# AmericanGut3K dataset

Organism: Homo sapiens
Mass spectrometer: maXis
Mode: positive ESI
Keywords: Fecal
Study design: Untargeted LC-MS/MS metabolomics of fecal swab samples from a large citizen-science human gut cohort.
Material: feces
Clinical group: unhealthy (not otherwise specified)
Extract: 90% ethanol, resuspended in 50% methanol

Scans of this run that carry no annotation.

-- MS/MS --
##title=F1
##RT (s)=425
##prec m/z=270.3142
peak_mz | Height
85.1020 | 0.022
87.0427 | 0.021
91.0539 | 0.017
103.0879 | 0.019
159.1187 | 0.014
171.1115 | 0.015
228.2321 | 0.031
229.1967 | 0.015
253.1565 | 0.012
270.3161 | 1.000

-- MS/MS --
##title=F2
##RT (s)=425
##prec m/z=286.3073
peak_mz | Height
85.1041 | 0.111
97.0992 | 0.063
99.1185 | 0.051
109.0935 | 0.040
249.2332 | 0.067
268.2973 | 0.042
284.3415 | 0.075
286.3099 | 1.000

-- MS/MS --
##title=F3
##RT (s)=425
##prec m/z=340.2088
peak_mz | Height
79.0525 | 0.067
89.0566 | 0.118
109.0955 | 0.065
131.0701 | 0.060
149.1300 | 0.071
198.1891 | 0.082
240.2277 | 0.069
254.2849 | 0.116
268.2979 | 0.486
269.3068 | 0.089
291.2206 | 0.062
321.2324 | 0.069
321.3425 | 0.062
338.3156 | 1.000

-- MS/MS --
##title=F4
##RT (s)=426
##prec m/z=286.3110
peak_mz | Height
85.0930 | 0.055
131.0823 | 0.048
146.9393 | 0.044
156.0910 | 0.042
174.0910 | 0.044
180.0266 | 0.052
214.0937 | 0.028
261.2640 | 0.059
264.2245 | 0.050
267.2280 | 0.030
268.3011 | 0.122
269.2975 | 0.089
284.2923 | 0.161
286.3112 | 1.000

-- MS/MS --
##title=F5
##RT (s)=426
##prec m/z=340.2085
peak_mz | Height
109.0990 | 0.063
121.1010 | 0.071
129.1012 | 0.041
139.1091 | 0.041
196.2238 | 0.048
222.1052 | 0.039
240.2685 | 0.051
265.1050 | 0.053
268.2396 | 0.049
268.2987 | 0.282
269.3032 | 0.073
299.2253 | 0.068
322.3129 | 0.039
338.3116 | 1.000

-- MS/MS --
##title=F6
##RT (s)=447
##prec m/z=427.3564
peak_mz | Height
83.0834 | 0.085
97.0971 | 0.065
109.0993 | 0.117
149.0938 | 0.179
165.0888 | 0.413
166.0918 | 0.084
191.1058 | 0.117
205.1204 | 0.131
215.1394 | 0.064
219.1309 | 0.074
233.1563 | 0.074
275.2700 | 0.105
307.2685 | 0.061
427.3506 | 1.000

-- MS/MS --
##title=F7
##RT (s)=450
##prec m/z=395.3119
peak_mz | Height
97.0618 | 0.087
111.1216 | 0.090
142.0727 | 0.099
149.1316 | 0.109
161.1181 | 0.090
171.1217 | 0.124
208.1180 | 0.127
239.0415 | 0.090
239.1585 | 0.096
293.3016 | 0.099
294.3152 | 0.106
359.6829 | 0.102
393.2068 | 0.112
395.3089 | 1.000

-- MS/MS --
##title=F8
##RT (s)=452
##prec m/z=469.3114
peak_mz | Height
133.0833 | 0.131
163.1439 | 0.106
239.1501 | 0.118
351.2228 | 0.100
407.2875 | 0.090
429.2640 | 0.094
449.3495 | 0.088
449.3833 | 0.313
450.3652 | 0.110
451.3590 | 0.092
461.8568 | 0.090
466.5420 | 0.131
467.3058 | 0.149
469.3173 | 1.000

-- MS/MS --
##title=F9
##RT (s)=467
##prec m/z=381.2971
peak_mz | Height
81.0688 | 0.066
109.0993 | 0.077
117.0887 | 0.077
135.1183 | 0.057
137.1262 | 0.057
145.0992 | 0.059
157.1208 | 0.073
197.1126 | 0.059
324.9262 | 0.059
334.0770 | 0.061
336.2749 | 0.109
365.1176 | 0.068
379.2995 | 0.130
381.2960 | 1.000

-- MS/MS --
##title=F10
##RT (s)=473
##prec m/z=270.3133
peak_mz | Height
85.0988 | 0.028
86.1008 | 0.014
89.0576 | 0.026
95.0847 | 0.017
127.9767 | 0.026
149.1263 | 0.026
171.1378 | 0.026
224.1998 | 0.026
270.3168 | 1.000

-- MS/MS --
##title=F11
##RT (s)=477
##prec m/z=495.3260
peak_mz | Height
80.0550 | 0.091
93.0683 | 0.095
95.0834 | 0.101
147.1128 | 0.095
177.1100 | 0.116
240.1614 | 0.095
272.1972 | 0.099
301.7214 | 0.232
311.2943 | 0.421
312.3013 | 0.093
484.3273 | 0.088
493.3461 | 0.152
493.3980 | 0.133
495.3271 | 1.000

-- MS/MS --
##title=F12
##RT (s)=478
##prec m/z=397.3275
peak_mz | Height
79.0539 | 0.032
99.0786 | 0.032
110.0581 | 0.036
116.9922 | 0.033
123.1183 | 0.034
178.1288 | 0.033
187.0344 | 0.032
199.1107 | 0.036
235.2155 | 0.033
276.2821 | 0.038
289.2992 | 0.032
314.2291 | 0.036
395.3637 | 0.052
397.3284 | 1.000

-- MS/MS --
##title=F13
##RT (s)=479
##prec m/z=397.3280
peak_mz | Height
121.0996 | 0.038
129.0713 | 0.047
160.1239 | 0.047
166.1594 | 0.028
175.1023 | 0.038
230.2465 | 0.096
255.2187 | 0.039
281.1274 | 0.029
289.2922 | 0.054
301.2900 | 0.049
325.2405 | 0.041
333.2859 | 0.064
381.3834 | 0.031
397.3298 | 1.000

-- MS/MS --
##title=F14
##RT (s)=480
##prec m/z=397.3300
peak_mz | Height
132.0996 | 0.047
155.0708 | 0.068
184.0695 | 0.061
212.2385 | 0.068
243.2009 | 0.034
284.3017 | 0.051
321.2052 | 0.038
321.3191 | 0.055
374.2292 | 0.049
376.1071 | 0.044
378.3439 | 0.038
381.2707 | 0.047
395.3601 | 0.059
397.3291 | 1.000

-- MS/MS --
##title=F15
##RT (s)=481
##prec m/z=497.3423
peak_mz | Height
81.0674 | 0.054
83.0830 | 0.064
89.0605 | 0.040
129.1037 | 0.047
147.0712 | 0.043
149.1340 | 0.048
317.3202 | 0.056
434.7774 | 0.040
439.3415 | 0.047
494.5665 | 0.244
495.3419 | 0.177
495.4517 | 0.096
495.5719 | 0.118
497.3438 | 1.000

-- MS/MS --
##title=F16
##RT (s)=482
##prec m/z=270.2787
peak_mz | Height
83.0839 | 0.049
83.9615 | 0.043
84.0877 | 0.022
89.0754 | 0.030
111.1160 | 0.021
167.1431 | 0.018
270.2808 | 1.000

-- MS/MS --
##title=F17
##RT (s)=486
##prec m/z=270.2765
peak_mz | Height
85.0996 | 0.026
95.0868 | 0.036
109.0949 | 0.033
125.1349 | 0.029
255.2058 | 0.021
270.2790 | 1.000

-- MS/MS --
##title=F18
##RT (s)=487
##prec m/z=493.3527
peak_mz | Height
87.0447 | 0.108
90.0645 | 0.089
117.0900 | 0.079
250.1967 | 0.117
264.2697 | 0.189
283.2714 | 0.137
284.2646 | 0.096
311.2939 | 0.175
312.3026 | 0.077
403.2061 | 0.074
433.3338 | 0.187
475.3552 | 0.086
478.4309 | 0.134
493.3520 | 1.000

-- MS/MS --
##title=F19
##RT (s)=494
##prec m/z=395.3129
peak_mz | Height
105.0680 | 0.083
139.1555 | 0.090
149.1370 | 0.104
196.2073 | 0.063
199.9763 | 0.059
227.1920 | 0.059
242.2901 | 0.073
259.2481 | 0.059
267.1771 | 0.057
335.2729 | 0.061
393.2084 | 0.061
393.2870 | 0.126
393.3274 | 0.173
395.3180 | 1.000

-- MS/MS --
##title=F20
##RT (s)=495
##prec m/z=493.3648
peak_mz | Height
83.0836 | 0.295
98.9817 | 0.406
159.1079 | 0.189
196.1254 | 0.195
240.1470 | 0.228
293.3230 | 0.195
297.2822 | 0.178
373.3082 | 0.311
433.3242 | 0.511
434.3286 | 0.250
477.4184 | 0.272
490.4103 | 0.411
491.3021 | 0.189
491.3752 | 1.000

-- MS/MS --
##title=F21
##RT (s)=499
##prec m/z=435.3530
peak_mz | Height
98.9837 | 1.000
121.0656 | 0.074
128.1483 | 0.063
140.9883 | 0.061
155.0132 | 0.095
161.0937 | 0.061
195.1084 | 0.059
196.9887 | 0.074
197.0142 | 0.067
228.9972 | 0.070
264.2643 | 0.114
283.2778 | 0.065
311.2983 | 0.122
433.3078 | 0.082

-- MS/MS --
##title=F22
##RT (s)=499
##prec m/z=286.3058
peak_mz | Height
83.0867 | 0.240
85.1011 | 0.098
157.9064 | 0.196
189.1595 | 0.118
209.1544 | 0.088
268.2650 | 0.147
284.2927 | 1.000
284.3353 | 0.270

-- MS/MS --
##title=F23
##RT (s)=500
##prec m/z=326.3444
peak_mz | Height
88.0746 | 0.125
119.0844 | 0.053
145.1013 | 0.110
147.1060 | 0.057
159.1161 | 0.112
185.1353 | 0.078
221.1134 | 0.051
227.1776 | 0.059
252.9567 | 0.057
283.1557 | 0.047
284.3081 | 0.049
286.3036 | 0.106
288.2285 | 0.047
326.3444 | 1.000

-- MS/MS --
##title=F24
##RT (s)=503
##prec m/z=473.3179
peak_mz | Height
147.1152 | 0.083
173.0337 | 0.059
249.0657 | 0.529
250.0689 | 0.109
305.1289 | 0.587
306.1328 | 0.143
361.1924 | 0.988
362.1947 | 0.316
417.2552 | 0.722
418.2590 | 0.096
419.2661 | 0.051
470.3008 | 0.055
471.3399 | 0.144
473.3203 | 1.000

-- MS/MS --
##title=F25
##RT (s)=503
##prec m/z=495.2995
peak_mz | Height
112.0652 | 0.051
129.0551 | 0.050
151.1480 | 0.082
177.1106 | 0.076
187.0513 | 0.056
335.3065 | 0.074
337.7847 | 0.065
345.1571 | 0.050
433.3347 | 0.140
449.3573 | 0.062
492.4195 | 0.071
493.2477 | 0.076
493.3494 | 0.794
495.3023 | 1.000

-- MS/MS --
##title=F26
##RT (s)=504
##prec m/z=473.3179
peak_mz | Height
209.2241 | 0.042
249.0687 | 0.313
250.0676 | 0.090
305.1311 | 0.581
306.1333 | 0.086
311.2867 | 0.056
361.1930 | 1.000
362.1968 | 0.052
398.1340 | 0.048
416.2504 | 0.051
417.2539 | 0.678
418.2579 | 0.252
471.3227 | 0.190
473.3194 | 0.941

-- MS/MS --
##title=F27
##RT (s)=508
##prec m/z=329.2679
peak_mz | Height
94.0755 | 0.244
184.0708 | 1.000
185.0774 | 0.202
232.1570 | 0.210
236.2383 | 0.235
258.1944 | 0.319
264.2719 | 0.597
265.2742 | 0.319
286.2300 | 0.252
286.3054 | 0.908
314.3329 | 0.235
315.2580 | 0.336
327.3078 | 0.252
327.3335 | 0.235

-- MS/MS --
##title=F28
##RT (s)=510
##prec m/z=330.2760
peak_mz | Height
85.0167 | 0.262
85.0627 | 0.175
86.0958 | 0.168
124.9975 | 0.517
184.0730 | 1.000
191.1327 | 0.161
231.1693 | 0.168
253.9592 | 0.121
264.2693 | 0.168
282.2893 | 0.329
314.2451 | 0.329
315.2556 | 0.282
316.2534 | 0.148

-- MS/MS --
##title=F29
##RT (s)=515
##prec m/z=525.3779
peak_mz | Height
97.0982 | 0.072
118.0866 | 0.035
227.2004 | 0.048
301.2737 | 0.046
345.3481 | 0.053
462.3691 | 0.069
484.3139 | 0.037
522.3912 | 0.193
522.4279 | 0.134
522.5993 | 0.152
523.3461 | 0.050
523.3951 | 0.079
523.6034 | 0.088
525.3736 | 1.000

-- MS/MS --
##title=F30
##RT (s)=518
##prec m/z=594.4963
peak_mz | Height
86.0950 | 0.039
89.0610 | 0.024
104.1063 | 0.411
105.1107 | 0.039
124.9989 | 0.089
133.0855 | 0.025
165.0921 | 0.024
184.0730 | 0.316
310.3079 | 0.024
339.3266 | 0.394
340.3272 | 0.089
577.4666 | 0.054
591.4253 | 0.066
592.4695 | 1.000

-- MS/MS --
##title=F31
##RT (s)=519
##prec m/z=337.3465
peak_mz | Height
79.0544 | 0.073
81.0700 | 0.054
83.0835 | 0.038
85.0983 | 0.041
97.1024 | 0.035
109.0996 | 0.069
121.0956 | 0.041
123.1165 | 0.058
143.0894 | 0.033
152.1469 | 0.032
179.9206 | 0.028
249.2633 | 0.033
303.3028 | 0.031
337.3467 | 1.000

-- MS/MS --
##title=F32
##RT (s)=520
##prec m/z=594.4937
peak_mz | Height
86.0952 | 0.021
104.1058 | 0.437
105.1098 | 0.024
124.9983 | 0.070
184.0730 | 0.338
185.0760 | 0.035
310.3130 | 0.023
339.3258 | 0.754
340.3295 | 0.137
577.4714 | 0.079
578.4584 | 0.026
592.3697 | 0.025
592.4709 | 1.000
594.4905 | 0.119

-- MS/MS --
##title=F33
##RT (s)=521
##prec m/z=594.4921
peak_mz | Height
104.1060 | 0.469
105.1120 | 0.028
124.9988 | 0.059
165.0898 | 0.053
166.0609 | 0.025
184.0727 | 0.221
185.0734 | 0.032
339.3255 | 0.594
340.3271 | 0.152
577.4641 | 0.093
578.4673 | 0.039
591.4200 | 0.027
592.4682 | 1.000
594.4837 | 0.191

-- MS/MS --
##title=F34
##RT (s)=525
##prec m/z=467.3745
peak_mz | Height
98.9841 | 0.212
119.0821 | 0.091
154.0780 | 0.080
155.0106 | 0.094
190.0754 | 0.091
264.2661 | 0.105
267.1416 | 0.131
299.2600 | 0.091
325.2711 | 0.094
345.0232 | 0.099
423.3300 | 0.102
450.3687 | 0.107
455.8442 | 0.086
467.3736 | 1.000

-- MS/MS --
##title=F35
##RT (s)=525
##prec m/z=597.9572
peak_mz | Height
81.0287 | 0.519
101.0941 | 0.361
115.1092 | 0.814
117.0893 | 1.000
165.0923 | 0.206
173.1524 | 0.865
185.1305 | 0.427
214.1559 | 0.370
231.1965 | 0.215
233.1730 | 0.324
243.1785 | 0.387
339.3256 | 0.255
340.3290 | 0.241
594.4833 | 0.266

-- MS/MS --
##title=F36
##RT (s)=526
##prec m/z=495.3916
peak_mz | Height
89.0584 | 0.053
98.9829 | 1.000
101.0959 | 0.040
116.9945 | 0.043
155.0094 | 0.039
177.1212 | 0.041
199.1487 | 0.034
209.2247 | 0.034
251.1786 | 0.036
267.1763 | 0.204
433.3189 | 0.038
435.3521 | 0.267
436.3649 | 0.072
492.4622 | 0.033

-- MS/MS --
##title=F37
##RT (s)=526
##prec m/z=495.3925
peak_mz | Height
85.0998 | 0.038
98.9834 | 1.000
116.9921 | 0.066
133.0811 | 0.025
147.0752 | 0.028
155.0115 | 0.023
203.1262 | 0.027
267.1694 | 0.186
268.1735 | 0.046
269.1857 | 0.038
433.2944 | 0.029
435.3613 | 0.235
436.3676 | 0.066
457.3349 | 0.044

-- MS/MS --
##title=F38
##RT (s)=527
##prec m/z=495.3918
peak_mz | Height
83.0850 | 0.020
87.0432 | 0.024
98.9836 | 1.000
116.9945 | 0.097
130.0844 | 0.022
267.1710 | 0.184
435.3588 | 0.175
436.3661 | 0.030

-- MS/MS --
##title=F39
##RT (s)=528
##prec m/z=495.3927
peak_mz | Height
98.9829 | 1.000
109.0981 | 0.020
116.9947 | 0.063
225.2505 | 0.025
267.1716 | 0.151
268.1727 | 0.025
435.3619 | 0.183
436.3632 | 0.061
457.3340 | 0.028

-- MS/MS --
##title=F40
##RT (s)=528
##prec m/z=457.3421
peak_mz | Height
84.0791 | 0.044
100.0763 | 0.034
123.1140 | 0.057
155.0081 | 0.030
155.0622 | 0.033
179.1829 | 0.050
227.1957 | 0.033
281.1842 | 0.039
313.2658 | 0.031
391.3060 | 0.032
400.3578 | 0.031
454.3441 | 0.052
455.3374 | 0.108
457.3453 | 1.000

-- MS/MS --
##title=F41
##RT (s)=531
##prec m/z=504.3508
peak_mz | Height
183.0531 | 0.120
198.1806 | 0.155
250.2646 | 0.132
262.2509 | 0.178
283.2711 | 0.120
304.3077 | 0.108
311.2963 | 0.257
381.3450 | 0.117
476.3571 | 0.126
487.3520 | 0.184
490.4492 | 0.123
501.3699 | 0.158
501.4723 | 0.135
504.3494 | 1.000

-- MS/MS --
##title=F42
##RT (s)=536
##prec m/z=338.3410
peak_mz | Height
81.0702 | 0.123
95.0832 | 0.073
99.1131 | 0.081
109.1005 | 0.071
121.1022 | 0.118
142.1238 | 0.076
143.0736 | 0.106
143.8891 | 0.068
184.0730 | 0.141
231.0985 | 0.073
298.3083 | 0.073
321.3174 | 0.156
336.2718 | 0.081
338.3440 | 1.000

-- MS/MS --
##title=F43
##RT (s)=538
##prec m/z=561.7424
peak_mz | Height
117.0868 | 0.111
124.0864 | 0.139
125.0890 | 0.152
165.0900 | 0.172
281.2888 | 0.118
282.2791 | 1.000
299.3032 | 0.088
309.3236 | 0.169
310.3097 | 0.843
311.3205 | 0.084
327.3363 | 0.229
559.3797 | 0.135
559.4120 | 0.122
559.4689 | 0.104

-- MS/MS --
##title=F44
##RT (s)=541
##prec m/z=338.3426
peak_mz | Height
81.0699 | 0.124
111.1136 | 0.080
113.1245 | 0.086
124.1131 | 0.080
138.1354 | 0.088
152.1513 | 0.082
166.1558 | 0.093
184.0746 | 0.116
198.1727 | 0.072
219.9080 | 0.065
283.0195 | 0.069
321.3084 | 0.063
336.2840 | 0.095
338.3410 | 1.000

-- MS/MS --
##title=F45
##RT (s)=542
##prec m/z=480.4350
peak_mz | Height
86.0955 | 0.110
87.0453 | 0.054
89.0594 | 0.046
98.9834 | 1.000
116.9943 | 0.103
132.1014 | 0.150
215.2280 | 0.054
251.2547 | 0.044
267.1745 | 0.102
268.1723 | 0.090
282.2762 | 0.064
436.3579 | 0.095
478.3830 | 0.077
478.4557 | 0.074

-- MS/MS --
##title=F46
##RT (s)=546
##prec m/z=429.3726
peak_mz | Height
98.9852 | 0.073
137.0935 | 0.098
139.0724 | 0.069
165.0885 | 0.459
166.0913 | 0.191
167.0684 | 0.078
176.0852 | 0.081
177.0914 | 0.117
191.1082 | 0.091
203.1074 | 0.073
205.1226 | 0.092
427.2966 | 0.078
427.3571 | 0.079
429.3745 | 1.000

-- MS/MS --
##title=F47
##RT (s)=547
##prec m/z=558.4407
peak_mz | Height
81.0670 | 0.050
87.0395 | 0.091
118.0883 | 0.048
124.0859 | 1.000
125.0806 | 0.105
133.1019 | 0.049
165.0887 | 0.101
194.9662 | 0.061
233.1791 | 0.048
478.4657 | 0.074
513.3967 | 0.061
538.5010 | 0.049
555.4127 | 0.071
556.3706 | 0.085

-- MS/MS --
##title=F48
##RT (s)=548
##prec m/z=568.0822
peak_mz | Height
117.0891 | 0.124
146.1125 | 0.077
175.1298 | 0.143
281.2942 | 0.203
282.2800 | 0.730
283.2849 | 0.218
299.3034 | 0.205
309.3258 | 0.073
310.3085 | 1.000
311.3132 | 0.317
327.3378 | 0.064
328.3375 | 0.066
565.5645 | 0.850
566.5706 | 0.269

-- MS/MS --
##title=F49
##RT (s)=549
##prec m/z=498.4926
peak_mz | Height
98.9829 | 1.000
116.9919 | 0.054
228.2374 | 0.031
267.1704 | 0.216
268.1725 | 0.052
285.1830 | 0.024
435.3677 | 0.145
436.3631 | 0.107
457.3407 | 0.098
480.4819 | 0.133
481.4796 | 0.052
495.4411 | 0.029
495.5612 | 0.035
498.4956 | 0.090

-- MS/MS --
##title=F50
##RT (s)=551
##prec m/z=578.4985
peak_mz | Height
85.0995 | 0.057
89.0579 | 0.078
99.0798 | 0.060
117.0902 | 0.151
146.1094 | 0.088
175.1300 | 0.104
186.1249 | 0.061
221.1587 | 0.077
244.1742 | 0.074
367.3568 | 1.000
368.3625 | 0.179
561.4811 | 0.131
576.4247 | 0.070
578.4957 | 0.092

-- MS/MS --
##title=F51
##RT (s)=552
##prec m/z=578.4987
peak_mz | Height
117.0921 | 0.062
137.1003 | 0.050
151.1346 | 0.044
215.1557 | 0.056
367.3570 | 1.000
368.3616 | 0.254
369.3735 | 0.047
517.4258 | 0.056
561.4681 | 0.125
562.4769 | 0.055
563.3821 | 0.047
575.4120 | 0.060
576.4343 | 0.077
578.4972 | 0.076

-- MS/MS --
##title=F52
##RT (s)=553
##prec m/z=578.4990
peak_mz | Height
81.0304 | 0.106
115.0711 | 0.065
117.0869 | 0.112
135.1115 | 0.053
157.1021 | 0.072
175.1312 | 0.057
215.1452 | 0.055
367.3568 | 1.000
368.3616 | 0.114
369.3653 | 0.051
561.4818 | 0.202
562.4711 | 0.067
575.4114 | 0.065
575.4539 | 0.053

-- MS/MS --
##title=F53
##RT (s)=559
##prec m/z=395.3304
peak_mz | Height
81.0693 | 0.120
85.0990 | 0.074
125.1363 | 0.050
132.1011 | 0.056
142.1243 | 0.052
212.1509 | 0.044
227.1977 | 0.072
280.2177 | 0.072
284.2961 | 0.046
325.9662 | 0.074
393.2076 | 0.124
393.2600 | 0.098
393.2957 | 0.048
395.3305 | 1.000

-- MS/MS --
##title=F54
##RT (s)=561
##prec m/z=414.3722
peak_mz | Height
81.0682 | 0.104
99.0416 | 0.055
119.0901 | 0.060
125.1250 | 0.043
127.1501 | 0.062
132.0813 | 0.051
145.0608 | 0.055
150.0671 | 0.057
205.1199 | 0.057
213.1606 | 0.064
290.2483 | 0.059
330.0348 | 0.062
405.8607 | 0.047
414.3736 | 1.000

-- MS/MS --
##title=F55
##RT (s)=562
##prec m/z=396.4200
peak_mz | Height
88.0715 | 0.040
97.0636 | 0.026
139.1135 | 0.025
147.0882 | 0.021
163.1093 | 0.035
200.2024 | 0.084
201.2072 | 0.020
212.1207 | 0.026
228.2321 | 0.032
256.2593 | 0.028
271.1511 | 0.026
324.3494 | 0.021
332.2668 | 0.021
396.4208 | 1.000

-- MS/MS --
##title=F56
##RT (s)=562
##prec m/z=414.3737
peak_mz | Height
81.0723 | 0.119
106.0423 | 0.082
135.0796 | 0.091
145.0599 | 0.088
151.0764 | 0.097
173.1330 | 0.073
257.2197 | 0.094
291.3025 | 0.073
329.9982 | 0.094
330.2737 | 0.085
341.7487 | 0.088
371.1608 | 0.085
411.4680 | 0.100
414.3763 | 1.000

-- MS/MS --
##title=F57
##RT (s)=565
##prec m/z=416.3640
peak_mz | Height
109.1003 | 0.021
135.0744 | 0.024
137.0626 | 0.022
150.0668 | 0.167
151.0744 | 0.696
152.0811 | 0.130
165.1679 | 0.023
176.0783 | 0.031
177.1132 | 0.022
179.1073 | 0.021
191.1070 | 0.141
192.1072 | 0.023
414.3740 | 0.077
416.3653 | 1.000

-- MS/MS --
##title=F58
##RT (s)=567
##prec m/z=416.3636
peak_mz | Height
109.0566 | 0.027
133.1002 | 0.033
150.0654 | 0.187
151.0519 | 0.042
151.0749 | 0.800
152.0792 | 0.108
163.1133 | 0.028
165.1613 | 0.029
177.0848 | 0.057
191.1087 | 0.129
205.1230 | 0.040
373.3109 | 0.033
414.3701 | 0.032
416.3646 | 1.000

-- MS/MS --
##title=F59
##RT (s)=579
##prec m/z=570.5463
peak_mz | Height
123.1187 | 0.029
254.2839 | 0.051
266.2844 | 0.115
267.2842 | 0.030
280.2984 | 0.070
284.2947 | 0.165
285.3017 | 0.061
298.3091 | 0.119
534.5229 | 0.109
535.5295 | 0.040
552.5367 | 0.438
553.5344 | 0.182
554.5477 | 0.091
570.5489 | 1.000

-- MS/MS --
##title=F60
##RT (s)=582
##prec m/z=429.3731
peak_mz | Height
137.0954 | 0.049
145.0963 | 0.052
164.0845 | 0.096
165.0907 | 0.666
166.0962 | 0.142
177.0893 | 0.046
177.1295 | 0.046
191.1013 | 0.066
219.1380 | 0.049
233.1512 | 0.041
261.1807 | 0.047
411.3770 | 0.042
427.3017 | 0.213
429.3745 | 1.000

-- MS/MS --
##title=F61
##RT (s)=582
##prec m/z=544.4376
peak_mz | Height
95.0863 | 0.047
98.1024 | 0.063
160.1047 | 0.039
175.0753 | 0.041
191.0849 | 0.042
204.1015 | 0.049
232.1358 | 0.064
255.2027 | 0.044
264.1208 | 0.050
333.3579 | 0.039
368.3560 | 0.064
498.4326 | 0.081
525.5073 | 0.045
544.4395 | 1.000

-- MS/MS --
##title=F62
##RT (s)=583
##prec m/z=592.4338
peak_mz | Height
167.0696 | 0.073
185.0671 | 0.078
190.0833 | 0.083
216.1139 | 0.085
296.2538 | 0.071
298.1322 | 0.076
310.3133 | 0.112
575.5494 | 0.076
589.3444 | 0.212
589.4082 | 0.163
589.4865 | 0.198
590.3599 | 0.085
590.4800 | 0.954
592.4304 | 1.000

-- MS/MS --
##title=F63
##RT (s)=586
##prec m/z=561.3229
peak_mz | Height
124.0880 | 0.282
125.0902 | 0.099
197.1996 | 0.108
199.1692 | 0.089
282.2868 | 0.124
310.3070 | 0.116
406.7411 | 0.099
515.3184 | 0.129
516.3112 | 0.113
542.4529 | 0.108
558.4470 | 0.132
558.8433 | 0.137
559.3777 | 0.820
561.3301 | 1.000

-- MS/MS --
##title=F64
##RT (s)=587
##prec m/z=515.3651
peak_mz | Height
89.0618 | 0.425
98.9830 | 0.808
117.0899 | 0.301
171.1118 | 0.493
280.2595 | 1.000
296.1343 | 0.438
384.3427 | 0.342
386.3716 | 0.356
428.4071 | 0.356
435.3528 | 0.342
509.7695 | 0.315
512.4001 | 0.794
512.5103 | 0.342
513.3721 | 0.315

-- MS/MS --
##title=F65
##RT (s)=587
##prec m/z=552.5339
peak_mz | Height
205.0865 | 0.074
247.2343 | 0.076
252.2717 | 0.224
270.2774 | 0.331
271.2801 | 0.145
282.2816 | 0.086
288.2819 | 0.108
460.3728 | 0.154
534.5273 | 0.884
535.5345 | 0.211
536.5442 | 0.118
537.5300 | 0.082
550.4493 | 0.078
552.5366 | 1.000

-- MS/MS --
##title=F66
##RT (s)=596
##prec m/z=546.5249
peak_mz | Height
97.1010 | 0.083
189.0873 | 0.070
250.2519 | 0.080
262.2565 | 0.371
264.2677 | 0.939
265.2659 | 0.083
282.2818 | 0.121
312.2758 | 0.080
417.3267 | 0.077
502.3763 | 0.080
528.5187 | 0.093
543.3805 | 0.093
544.4377 | 0.185
546.5262 | 1.000

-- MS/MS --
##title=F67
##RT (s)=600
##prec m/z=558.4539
peak_mz | Height
87.0430 | 0.323
110.9004 | 0.038
203.1271 | 0.042
211.0907 | 0.043
216.1047 | 0.045
246.1492 | 0.065
264.1214 | 0.043
281.1373 | 0.061
457.2769 | 0.041
489.3470 | 0.041
555.4145 | 0.065
556.3680 | 0.111
556.5206 | 0.050
558.4540 | 1.000

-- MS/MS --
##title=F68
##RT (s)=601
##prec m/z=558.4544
peak_mz | Height
87.0421 | 0.184
107.0835 | 0.086
143.0824 | 0.086
165.0944 | 0.128
177.0712 | 0.103
203.1309 | 0.100
204.1054 | 0.145
236.1734 | 0.092
246.1457 | 0.097
247.1452 | 0.092
357.0861 | 0.114
555.0977 | 0.095
556.3746 | 0.340
558.4554 | 1.000

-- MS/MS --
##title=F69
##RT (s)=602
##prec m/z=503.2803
peak_mz | Height
198.1791 | 0.055
264.2738 | 0.085
338.8256 | 0.063
339.7173 | 0.071
341.2902 | 0.044
357.2628 | 0.044
457.2907 | 0.118
460.3589 | 0.042
500.4490 | 0.060
500.5739 | 0.051
501.2963 | 0.065
501.3405 | 0.053
501.4521 | 0.099
503.2814 | 1.000

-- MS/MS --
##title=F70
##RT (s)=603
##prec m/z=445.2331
peak_mz | Height
175.1329 | 0.228
182.1440 | 0.272
183.0469 | 0.217
289.2314 | 0.217
341.1969 | 0.402
357.1848 | 0.217
371.2394 | 0.185
399.2389 | 0.489
400.2521 | 0.674
400.3533 | 0.196
415.1194 | 0.261
437.2063 | 0.185
443.2760 | 0.728
443.3386 | 1.000

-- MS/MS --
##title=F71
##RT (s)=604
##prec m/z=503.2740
peak_mz | Height
81.0304 | 0.047
109.0471 | 0.045
132.1014 | 0.047
175.1384 | 0.075
193.0299 | 0.056
350.3952 | 0.053
353.2177 | 0.040
406.0238 | 0.047
431.8724 | 0.044
457.2712 | 0.115
500.4688 | 0.064
500.5128 | 0.045
501.3605 | 0.082
503.2811 | 1.000

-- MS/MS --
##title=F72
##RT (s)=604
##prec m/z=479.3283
peak_mz | Height
81.0698 | 0.319
98.9839 | 0.758
124.9366 | 0.286
140.9021 | 0.253
155.0100 | 0.363
204.0286 | 0.428
207.0773 | 0.352
267.1454 | 0.242
311.1367 | 0.439
476.4145 | 0.341
476.4503 | 0.549
476.5463 | 0.341
477.4319 | 0.253
479.3241 | 1.000

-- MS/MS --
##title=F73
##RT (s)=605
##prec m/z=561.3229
peak_mz | Height
124.0869 | 0.150
213.1299 | 0.075
231.1326 | 0.056
264.2707 | 0.113
330.8408 | 0.064
384.8592 | 0.068
401.2067 | 0.062
515.3178 | 0.086
546.5219 | 0.252
558.4591 | 0.491
559.3809 | 0.863
559.4492 | 0.303
559.5231 | 0.111
561.3234 | 1.000

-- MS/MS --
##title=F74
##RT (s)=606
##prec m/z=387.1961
peak_mz | Height
109.0954 | 0.086
124.1220 | 0.078
189.1606 | 0.054
221.2363 | 0.052
341.1074 | 0.073
341.1917 | 0.098
371.1330 | 0.054
385.2560 | 0.135
385.2996 | 0.184
387.2007 | 1.000

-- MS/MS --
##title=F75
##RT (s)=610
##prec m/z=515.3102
peak_mz | Height
90.0627 | 0.758
264.2694 | 0.667
467.3514 | 0.606
467.4115 | 0.727
469.3132 | 1.000
489.8156 | 0.819
495.3087 | 0.546
512.3406 | 0.788
512.4180 | 0.515
512.5101 | 0.667
513.4257 | 0.909
513.5069 | 0.546

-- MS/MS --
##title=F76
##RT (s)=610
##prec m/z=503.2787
peak_mz | Height
95.0865 | 0.058
103.1013 | 0.058
115.0759 | 0.087
116.9901 | 0.087
204.1254 | 0.043
299.0740 | 0.089
399.2310 | 0.106
500.3780 | 0.082
501.3234 | 0.106
501.3787 | 0.135
501.4561 | 0.051
503.2840 | 1.000

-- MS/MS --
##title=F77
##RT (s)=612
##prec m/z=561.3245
peak_mz | Height
89.0469 | 0.129
107.0693 | 0.122
124.0836 | 0.116
148.9714 | 0.096
165.0895 | 0.116
166.0883 | 0.119
235.1909 | 0.093
479.3188 | 0.096
515.3209 | 0.322
516.3329 | 0.109
558.3032 | 0.129
559.3786 | 0.984
559.4380 | 0.122
561.3224 | 1.000

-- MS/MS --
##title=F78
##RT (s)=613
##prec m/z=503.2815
peak_mz | Height
314.2711 | 0.059
318.2821 | 0.159
320.2676 | 0.086
357.1945 | 0.207
376.0222 | 0.076
399.2874 | 0.055
484.2278 | 0.072
501.3368 | 0.145
501.4687 | 0.069
503.2800 | 1.000

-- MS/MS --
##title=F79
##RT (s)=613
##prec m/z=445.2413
peak_mz | Height
191.1391 | 0.049
213.1227 | 0.054
299.1421 | 0.042
341.1848 | 0.056
379.0141 | 0.049
399.2392 | 0.098
401.2397 | 0.056
403.2005 | 0.081
442.4015 | 0.047
443.3300 | 0.120
445.2431 | 1.000

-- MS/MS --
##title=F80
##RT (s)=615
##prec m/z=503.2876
peak_mz | Height
255.2250 | 0.071
291.2162 | 0.079
304.3791 | 0.049
321.2657 | 0.084
333.1702 | 0.068
344.9769 | 0.063
458.2810 | 0.076
462.1161 | 0.060
496.2972 | 0.052
501.0770 | 0.084
501.2958 | 0.117
501.3420 | 0.125
501.4521 | 0.055
503.2828 | 1.000

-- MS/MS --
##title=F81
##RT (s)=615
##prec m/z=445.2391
peak_mz | Height
153.0908 | 0.058
165.0883 | 0.066
297.3658 | 0.069
342.1960 | 0.064
353.2257 | 0.064
354.2248 | 0.064
357.1929 | 0.058
399.2397 | 0.180
426.3563 | 0.102
443.3008 | 0.086
443.3280 | 0.152
443.4227 | 0.105
445.2396 | 1.000

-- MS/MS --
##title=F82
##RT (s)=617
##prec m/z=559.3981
peak_mz | Height
87.0412 | 0.349
165.0885 | 0.651
186.1128 | 0.413
189.0804 | 0.460
194.1199 | 0.540
263.0946 | 0.698
350.2635 | 0.635
384.3184 | 0.397
457.2761 | 0.413
515.3145 | 0.730
538.5391 | 0.413
543.5283 | 0.556
556.3768 | 1.000
557.3781 | 0.667

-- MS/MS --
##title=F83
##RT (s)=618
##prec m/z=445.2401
peak_mz | Height
197.0008 | 0.052
221.0888 | 0.078
285.9355 | 0.108
338.3402 | 0.061
399.2462 | 0.093
439.8477 | 0.055
443.3341 | 0.363
443.4106 | 0.061
445.2357 | 1.000

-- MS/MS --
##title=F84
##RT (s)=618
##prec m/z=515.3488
peak_mz | Height
123.1193 | 0.063
179.1030 | 0.063
196.1357 | 0.093
229.0985 | 0.079
324.3255 | 0.090
345.0464 | 0.085
347.2515 | 0.076
399.3199 | 0.068
411.2687 | 0.120
428.1830 | 0.076
439.9910 | 0.063
511.3831 | 0.063
513.3416 | 0.068
515.3517 | 1.000

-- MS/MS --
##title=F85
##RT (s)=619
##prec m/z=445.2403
peak_mz | Height
98.9831 | 0.053
165.0940 | 0.132
166.0904 | 0.066
179.0903 | 0.061
186.0708 | 0.082
226.0356 | 0.084
382.4281 | 0.058
391.7001 | 0.095
399.2332 | 0.140
430.2352 | 0.063
442.3205 | 0.084
443.2434 | 0.066
443.3410 | 0.250
445.2408 | 1.000

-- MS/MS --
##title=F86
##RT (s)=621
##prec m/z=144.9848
peak_mz | Height
117.9809 | 0.024
120.9778 | 0.031
121.9659 | 1.000
122.9602 | 0.022
131.9581 | 0.214

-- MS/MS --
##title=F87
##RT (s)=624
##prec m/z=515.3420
peak_mz | Height
91.0356 | 0.667
127.0380 | 0.687
141.1644 | 0.530
225.0786 | 0.765
264.2666 | 1.000
321.0117 | 0.785
400.0146 | 0.785
420.5087 | 0.608
433.8142 | 0.667
443.8022 | 0.765
482.8407 | 0.589
512.3682 | 0.569
512.9999 | 0.745
513.4220 | 1.000

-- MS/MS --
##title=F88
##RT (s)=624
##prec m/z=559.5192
peak_mz | Height
87.0437 | 0.229
88.0454 | 0.136
135.1136 | 0.089
145.0765 | 0.096
266.2747 | 0.089
277.1349 | 0.086
399.2082 | 0.093
457.2769 | 0.146
469.3145 | 0.086
509.8354 | 0.100
514.3358 | 0.096
515.3222 | 0.204
516.8256 | 0.107
559.5191 | 1.000

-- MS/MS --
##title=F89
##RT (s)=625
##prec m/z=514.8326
peak_mz | Height
83.0890 | 0.981
85.0249 | 0.577
86.1051 | 0.942
170.9737 | 0.577
185.0364 | 0.635
190.9682 | 0.539
198.0051 | 0.539
239.1498 | 0.596
265.2701 | 0.846
284.2978 | 0.577
392.2216 | 0.558
449.3174 | 1.000
511.6073 | 0.539
512.2183 | 0.558

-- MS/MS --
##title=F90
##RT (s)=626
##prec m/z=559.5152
peak_mz | Height
87.0443 | 0.060
124.0817 | 0.060
134.0582 | 0.054
134.9549 | 0.041
165.0895 | 0.047
203.1219 | 0.039
262.1724 | 0.050
437.3050 | 0.035
457.2757 | 0.091
513.4480 | 0.043
518.9891 | 0.050
557.3547 | 0.041
557.4475 | 0.039
559.5187 | 1.000

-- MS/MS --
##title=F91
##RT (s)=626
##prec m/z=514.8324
peak_mz | Height
85.0240 | 0.245
145.0510 | 0.333
190.0149 | 0.245
202.0311 | 0.373
236.9867 | 0.549
238.0601 | 0.255
255.0906 | 0.265
264.2650 | 1.000
301.0089 | 0.274
316.9954 | 0.353
336.3076 | 0.314
376.2628 | 0.284
435.3029 | 0.363
449.3174 | 0.333
